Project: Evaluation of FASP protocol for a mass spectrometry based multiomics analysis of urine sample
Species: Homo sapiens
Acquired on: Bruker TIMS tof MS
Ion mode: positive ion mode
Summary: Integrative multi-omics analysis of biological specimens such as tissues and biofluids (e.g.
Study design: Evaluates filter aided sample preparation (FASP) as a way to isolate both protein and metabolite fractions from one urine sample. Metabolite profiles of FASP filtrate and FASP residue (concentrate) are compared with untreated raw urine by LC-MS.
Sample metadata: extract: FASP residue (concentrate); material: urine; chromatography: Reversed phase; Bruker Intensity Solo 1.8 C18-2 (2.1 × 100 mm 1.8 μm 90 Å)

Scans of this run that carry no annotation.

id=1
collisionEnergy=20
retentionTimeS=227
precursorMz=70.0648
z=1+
m/e	norm. int.
43.056	57
44.526	9
54.032	42
68.049	37
70.065	100
END

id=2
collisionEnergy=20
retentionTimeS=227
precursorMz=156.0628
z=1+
m/e	norm. int.
43.029	100
44.048	19
44.056	20
45.044	20
53.014	24
56.041	30
58.052	25
68.036	18
72.056	5
75.894	4
83.025	27
END

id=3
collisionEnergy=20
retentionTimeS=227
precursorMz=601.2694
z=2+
m/e	norm. int.
129.103	15
141.066	13
167.030	8
170.125	13
171.075	10
182.076	7
197.092	9
198.124	9
209.089	16
224.119	8
226.118	14
237.103	7
241.084	10
248.100	16
259.089	10
265.128	8
280.132	8
287.133	10
343.060	22
369.187	8
383.095	12
426.202	8
508.240	9
583.264	9
596.219	8
601.270	100
603.271	14
833.357	12
END

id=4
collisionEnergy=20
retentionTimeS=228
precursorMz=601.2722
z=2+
m/e	norm. int.
102.054	10
124.039	9
129.100	34
143.089	11
168.470	13
184.111	15
186.076	15
193.059	13
216.104	14
216.131	13
222.008	12
239.087	15
259.089	9
287.132	11
297.160	11
302.815	11
338.092	15
340.066	10
340.147	13
398.186	12
419.151	12
423.883	9
537.262	16
590.280	13
592.268	10
592.747	20
601.269	100
603.290	9
END

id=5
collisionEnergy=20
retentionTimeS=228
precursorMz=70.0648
m/e	norm. int.
45.982	15
70.065	100
END

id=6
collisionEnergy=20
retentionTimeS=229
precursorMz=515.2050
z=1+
m/e	norm. int.
45.032	13
45.043	2
56.037	7
56.052	2
112.050	100
112.900	6
113.015	2
113.052	23
122.023	9
137.061	8
168.874	2
182.070	8
189.947	7
205.105	5
220.964	3
258.108	44
277.065	7
278.030	7
290.919	2
309.125	6
321.876	2
327.131	6
344.054	4
345.137	7
350.927	2
360.207	4
462.551	2
515.203	2
END

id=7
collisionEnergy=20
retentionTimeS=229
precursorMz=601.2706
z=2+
m/e	norm. int.
53.038	14
84.081	12
116.067	10
136.113	13
141.098	13
154.057	20
198.084	15
198.126	16
202.079	15
240.107	10
260.092	13
265.092	22
280.086	19
281.137	11
311.172	11
344.054	9
373.065	10
407.111	15
425.100	10
542.247	12
560.752	14
573.388	10
592.265	9
593.260	30
593.282	12
601.269	100
624.277	9
714.292	9
END

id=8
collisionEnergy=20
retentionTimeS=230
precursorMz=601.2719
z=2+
m/e	norm. int.
84.078	23
84.091	13
134.032	13
148.073	13
179.033	16
185.098	19
187.066	11
192.077	14
192.111	13
193.095	12
211.092	13
217.081	16
237.133	17
259.092	21
261.133	11
282.153	23
292.099	14
331.177	13
350.132	12
355.135	12
392.163	14
403.079	14
493.195	29
592.261	18
601.270	100
602.776	19
619.283	16
753.830	18
END

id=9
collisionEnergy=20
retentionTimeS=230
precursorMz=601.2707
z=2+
m/e	norm. int.
112.075	11
130.084	8
132.103	16
135.092	10
148.057	12
159.074	12
167.082	10
170.082	8
171.075	11
176.082	13
208.107	15
218.082	8
240.097	11
280.089	9
280.997	9
282.150	9
300.121	11
316.132	8
334.118	12
344.060	8
361.132	10
374.132	8
381.009	8
406.173	9
583.257	8
601.271	100
602.772	15
630.292	14
END

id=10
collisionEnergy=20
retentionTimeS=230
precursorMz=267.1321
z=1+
m/e	norm. int.
43.017	48
44.050	42
45.034	56
53.039	33
57.068	5
58.993	16
61.038	41
73.026	26
74.025	12
84.079	60
86.095	17
88.043	7
93.043	24
121.073	10
123.055	18
126.089	20
154.083	15
178.075	17
180.101	8
197.051	41
204.030	14
206.067	13
218.095	20
238.840	4
250.107	11
251.199	4
267.133	100
END

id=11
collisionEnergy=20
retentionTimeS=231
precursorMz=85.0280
m/e	norm. int.
41.039	76
42.033	27
44.996	100
END

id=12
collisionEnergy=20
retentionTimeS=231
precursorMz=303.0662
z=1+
m/e	norm. int.
44.012	100
44.048	61
56.964	25
100.077	64
114.066	45
128.071	74
130.053	67
143.117	34
143.972	49
146.079	62
149.939	11
156.810	11
168.978	49
171.149	58
184.017	61
195.024	34
197.038	52
203.023	67
203.171	11
208.114	33
208.963	68
228.977	38
234.738	11
244.956	71
260.186	11
275.996	11
277.167	11
END

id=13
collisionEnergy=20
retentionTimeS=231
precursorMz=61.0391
m/e	norm. int.
44.049	100
51.253	5
51.709	5
53.072	5
END

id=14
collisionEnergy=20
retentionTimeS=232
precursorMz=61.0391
m/e	norm. int.
49.271	100
END

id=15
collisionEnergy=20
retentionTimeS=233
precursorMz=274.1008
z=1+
m/e	norm. int.
41.039	14
43.017	26
43.030	16
43.061	11
44.013	23
57.072	29
59.011	20
68.050	17
70.066	30
72.080	18
125.080	7
141.062	17
144.099	36
154.065	10
158.090	16
168.013	12
183.072	12
184.071	17
186.111	33
194.076	20
196.071	15
199.057	19
210.106	13
212.073	16
215.137	7
217.072	30
255.249	33
274.099	100
END

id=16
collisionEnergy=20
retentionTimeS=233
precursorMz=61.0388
m/e	norm. int.
42.397	20
44.013	100
END

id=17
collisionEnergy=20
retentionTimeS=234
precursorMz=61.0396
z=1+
m/e	norm. int.
51.499	100
END

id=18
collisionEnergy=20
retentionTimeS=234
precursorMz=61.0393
m/e	norm. int.
47.253	100
END

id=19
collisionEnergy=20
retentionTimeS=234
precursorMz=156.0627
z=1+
m/e	norm. int.
43.028	53
44.032	41
44.051	60
53.013	40
55.054	61
68.997	60
84.054	100
END

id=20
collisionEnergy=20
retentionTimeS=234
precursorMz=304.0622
m/e	norm. int.
41.037	56
43.692	9
56.049	22
56.965	93
57.069	30
70.065	100
76.019	9
84.080	56
88.039	66
93.069	41
100.792	9
102.053	38
103.037	57
122.976	29
130.048	38
144.102	10
146.491	9
154.990	35
155.946	30
164.092	51
168.925	29
169.917	9
176.033	41
209.012	48
245.093	37
259.062	35
269.109	33
285.009	31
END

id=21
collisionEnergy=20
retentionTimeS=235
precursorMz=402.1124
m/e	norm. int.
61.040	100
63.060	11
70.027	47
111.054	38
112.047	42
114.949	39
116.069	49
136.061	69
148.038	49
168.070	38
196.054	30
196.942	10
199.078	45
230.038	39
249.019	29
250.066	53
256.146	46
258.099	59
269.063	45
275.015	10
278.078	38
281.059	44
336.228	42
382.665	10
396.867	10
END

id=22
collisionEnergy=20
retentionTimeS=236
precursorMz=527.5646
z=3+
m/e	norm. int.
44.013	66
61.028	78
115.050	79
116.071	94
122.026	58
133.062	70
145.047	66
149.107	60
152.070	39
152.082	84
164.988	63
252.094	54
267.132	73
283.149	61
284.167	67
311.494	94
361.072	61
364.062	52
420.717	64
466.742	51
487.743	60
490.238	70
547.766	66
548.262	58
620.286	94
628.786	64
629.289	100
701.324	57
END

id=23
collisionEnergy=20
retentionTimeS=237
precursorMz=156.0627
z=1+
m/e	norm. int.
42.033	16
43.029	100
44.014	13
72.056	20
83.024	15
135.011	3
150.953	3
END

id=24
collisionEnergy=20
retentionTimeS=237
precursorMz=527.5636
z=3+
m/e	norm. int.
45.033	100
57.032	41
89.060	70
103.036	48
112.085	43
137.060	32
145.051	38
177.109	36
194.986	37
199.068	45
241.048	46
291.229	43
299.080	36
299.158	50
312.500	50
326.168	37
409.207	39
419.534	43
466.745	40
467.748	40
501.255	34
518.216	38
521.244	43
525.865	50
529.260	41
628.783	90
709.787	42
710.313	40
END

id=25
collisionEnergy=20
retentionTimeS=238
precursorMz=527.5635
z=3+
m/e	norm. int.
41.039	33
45.033	30
57.033	19
60.044	23
61.028	18
69.069	43
91.037	24
164.036	26
170.044	17
225.141	21
284.165	21
285.397	21
329.079	22
335.256	19
346.095	19
404.035	29
434.061	19
449.119	21
452.076	24
466.741	30
471.198	26
499.743	22
529.176	21
530.254	30
547.765	100
619.783	70
628.789	30
632.354	21
END

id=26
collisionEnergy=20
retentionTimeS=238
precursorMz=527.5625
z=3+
m/e	norm. int.
43.019	57
53.037	46
56.049	55
57.033	50
85.028	50
97.028	80
127.043	44
139.086	48
141.066	49
145.049	71
157.110	36
163.057	64
179.000	54
197.079	36
209.024	39
211.070	39
223.018	39
230.064	53
275.093	37
356.072	40
409.210	54
421.216	40
459.258	42
547.768	65
628.785	65
629.294	100
629.798	49
709.820	94
END

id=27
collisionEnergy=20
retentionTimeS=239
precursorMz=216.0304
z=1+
m/e	norm. int.
43.017	76
53.038	51
55.042	26
55.055	39
56.049	59
56.942	33
57.033	100
59.074	80
60.079	45
72.081	40
85.029	55
91.062	42
108.078	28
109.064	49
125.069	36
131.062	48
136.074	82
137.069	43
END

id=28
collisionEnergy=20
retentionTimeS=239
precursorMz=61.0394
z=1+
m/e	norm. int.
40.914	100
55.530	100
END

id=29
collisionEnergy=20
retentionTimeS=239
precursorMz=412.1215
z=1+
m/e	norm. int.
45.034	55
48.958	40
130.971	12
136.038	55
136.072	45
146.973	30
147.980	38
150.055	92
167.081	53
170.090	30
173.085	62
178.082	27
185.045	18
190.087	28
215.015	46
218.047	31
218.077	100
218.094	37
225.144	39
235.107	39
236.090	84
237.214	12
244.967	51
262.040	31
291.138	39
319.059	21
395.131	46
405.394	13
END

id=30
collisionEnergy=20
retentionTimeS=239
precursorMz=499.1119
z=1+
m/e	norm. int.
60.045	78
63.930	16
70.063	88
73.028	48
84.081	64
138.052	21
156.077	67
186.076	74
196.058	66
202.969	16
210.022	93
216.032	59
217.115	79
221.089	50
259.129	79
262.037	38
271.093	100
293.021	71
297.104	79
322.106	52
334.397	16
417.117	16
418.235	16
424.076	24
424.818	16
481.205	67
483.151	43
499.110	66
END

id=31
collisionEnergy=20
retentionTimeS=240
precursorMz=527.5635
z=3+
m/e	norm. int.
53.038	26
61.028	36
85.027	49
99.044	23
99.057	40
112.082	23
116.070	82
127.038	24
136.075	53
145.051	25
205.068	38
238.182	24
266.064	23
274.088	29
288.063	24
289.029	22
341.967	24
391.090	24
431.198	41
466.739	99
521.247	29
529.263	23
530.226	23
628.789	100
629.803	26
709.824	28
710.310	61
932.479	23
END

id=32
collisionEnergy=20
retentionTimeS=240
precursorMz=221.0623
m/e	norm. int.
61.039	40
61.666	9
64.525	9
64.553	9
77.037	63
84.046	100
92.898	9
105.055	49
129.055	29
129.989	19
130.763	10
132.044	41
147.042	23
203.136	17
END

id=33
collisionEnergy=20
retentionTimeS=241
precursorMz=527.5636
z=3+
m/e	norm. int.
41.040	65
57.033	35
68.049	52
69.032	100
91.039	64
109.026	53
111.043	43
116.088	38
138.054	65
143.079	41
157.107	57
181.059	41
216.030	42
237.123	42
249.131	41
252.096	43
266.144	36
466.743	62
467.240	55
504.227	40
548.266	67
548.766	43
600.767	46
629.290	49
682.797	37
709.813	99
710.316	68
710.817	50
END

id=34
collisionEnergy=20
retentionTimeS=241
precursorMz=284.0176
m/e	norm. int.
43.042	30
45.034	100
57.034	37
57.069	23
62.411	6
67.053	22
68.997	17
69.077	20
70.035	18
85.106	37
93.044	28
95.060	18
99.455	6
116.069	24
123.078	19
123.426	6
146.014	37
152.058	42
153.058	14
156.077	37
157.614	6
187.035	45
207.120	28
208.997	9
230.366	6
284.020	25
END

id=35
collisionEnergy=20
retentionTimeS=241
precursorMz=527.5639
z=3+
m/e	norm. int.
43.018	27
53.038	23
61.029	40
62.032	35
71.047	23
73.028	32
85.028	72
99.042	23
132.004	23
145.047	27
173.092	26
182.101	23
183.082	31
202.115	29
212.994	28
223.037	24
245.073	23
252.032	29
466.738	100
466.761	28
467.242	35
529.755	23
538.753	25
628.789	34
629.235	24
629.290	32
632.290	23
793.066	25
END

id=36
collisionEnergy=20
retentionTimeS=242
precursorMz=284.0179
m/e	norm. int.
44.049	27
45.033	100
45.039	42
55.054	31
56.049	39
57.058	36
60.053	29
61.040	38
81.044	33
84.044	33
99.057	34
110.033	40
110.071	53
111.075	24
121.066	30
122.070	23
131.050	43
142.037	22
152.055	35
153.995	27
156.065	33
156.077	76
170.068	28
183.113	30
204.063	42
207.006	17
238.118	55
265.128	33
END

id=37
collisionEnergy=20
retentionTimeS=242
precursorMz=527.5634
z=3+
m/e	norm. int.
56.050	24
61.029	31
62.031	25
69.034	30
85.028	68
97.029	22
101.073	22
107.061	22
140.084	24
145.049	21
182.080	22
193.033	23
218.022	24
265.074	26
292.145	22
315.175	29
409.208	22
421.711	22
466.740	33
467.234	21
467.737	44
468.244	22
568.771	25
592.769	25
628.789	100
629.295	44
670.359	38
709.818	47
END

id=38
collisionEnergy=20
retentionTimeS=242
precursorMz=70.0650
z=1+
m/e	norm. int.
44.052	66
70.065	100
END

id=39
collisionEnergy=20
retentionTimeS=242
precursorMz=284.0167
m/e	norm. int.
44.049	68
45.033	100
55.054	71
56.048	24
57.069	34
70.027	25
70.058	26
71.047	24
71.060	24
83.086	22
89.062	24
110.070	50
113.070	23
123.078	35
132.903	26
148.971	27
152.054	41
153.062	23
156.076	44
177.064	23
178.096	22
204.060	61
221.134	29
229.123	30
240.134	32
266.131	27
268.115	27
273.019	24
END

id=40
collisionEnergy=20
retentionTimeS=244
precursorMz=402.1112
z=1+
m/e	norm. int.
69.035	100
82.068	78
121.083	71
128.024	31
136.036	76
136.072	93
179.045	63
192.100	61
199.066	37
226.069	63
236.981	63
280.045	81
292.091	71
366.095	73
385.104	85
END

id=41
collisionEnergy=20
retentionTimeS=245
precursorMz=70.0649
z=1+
m/e	norm. int.
40.040	22
42.046	90
44.048	41
44.059	100
55.945	22
END

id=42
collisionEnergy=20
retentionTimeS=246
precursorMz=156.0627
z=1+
m/e	norm. int.
43.010	16
43.030	100
43.983	12
51.023	20
56.043	25
57.045	32
58.052	30
86.058	23
139.031	38
156.063	16
END

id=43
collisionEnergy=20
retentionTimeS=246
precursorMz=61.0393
m/e	norm. int.
61.006	100
END

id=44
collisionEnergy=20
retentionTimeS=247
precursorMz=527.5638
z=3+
m/e	norm. int.
61.028	35
69.032	27
85.028	33
97.027	29
116.069	19
131.992	19
145.046	33
157.107	16
163.059	32
167.072	24
259.077	22
264.133	17
430.714	16
431.221	16
458.544	20
466.739	100
467.244	22
478.736	16
487.275	16
499.740	21
547.773	30
548.263	21
548.773	16
559.765	24
628.792	73
629.292	37
709.811	22
932.474	20
END

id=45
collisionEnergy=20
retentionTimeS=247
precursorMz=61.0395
m/e	norm. int.
53.001	100
55.890	21
END

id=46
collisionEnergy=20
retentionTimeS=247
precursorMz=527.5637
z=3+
m/e	norm. int.
43.018	35
45.033	65
56.048	28
57.033	44
61.028	74
70.064	25
85.025	50
127.036	26
138.056	20
163.086	29
188.036	21
312.160	27
339.156	31
365.840	20
419.863	24
466.740	41
467.242	34
520.744	34
527.564	23
547.764	39
619.788	21
628.793	100
629.292	67
709.810	27
710.318	48
710.820	22
932.468	41
933.480	23
END

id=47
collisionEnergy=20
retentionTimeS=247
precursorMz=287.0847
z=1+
m/e	norm. int.
53.082	14
55.936	50
58.995	29
70.028	64
131.000	59
138.093	70
144.027	39
172.071	80
177.057	45
190.947	32
193.094	100
218.147	14
223.037	55
227.102	42
242.088	58
247.143	29
252.052	80
265.834	14
END

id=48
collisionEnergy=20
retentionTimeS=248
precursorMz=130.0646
m/e	norm. int.
45.032	30
51.023	42
51.036	16
53.039	100
56.049	23
77.037	21
111.994	5
130.066	13
END

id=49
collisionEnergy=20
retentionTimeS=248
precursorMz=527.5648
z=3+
m/e	norm. int.
41.038	24
45.034	18
45.039	16
53.038	22
61.030	23
85.028	19
97.026	24
98.029	16
145.047	23
146.054	16
181.046	23
210.113	16
210.125	16
230.123	16
259.137	16
262.036	19
452.075	30
466.737	100
467.240	24
478.742	16
488.242	16
520.739	22
521.557	16
547.766	17
548.269	23
628.789	84
709.814	21
710.314	16
END

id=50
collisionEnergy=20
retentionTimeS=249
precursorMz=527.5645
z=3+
m/e	norm. int.
45.033	29
57.033	36
61.028	91
69.032	56
73.029	40
79.054	22
85.028	29
136.076	45
145.049	63
166.083	24
250.067	23
323.177	23
366.182	24
409.206	35
419.866	23
446.221	23
459.259	24
466.736	58
467.240	100
487.745	49
530.261	51
547.770	76
571.260	29
571.764	28
588.271	33
628.790	96
709.815	76
710.316	28
END

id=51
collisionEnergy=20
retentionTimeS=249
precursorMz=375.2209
m/e	norm. int.
43.932	9
55.018	49
89.058	41
110.071	41
115.078	51
136.072	54
165.970	39
198.108	50
199.079	35
221.126	47
224.062	50
240.997	40
257.112	25
260.196	100
278.088	54
282.720	9
284.006	34
289.157	21
304.011	58
327.179	47
359.193	20
367.136	33
375.221	23
END
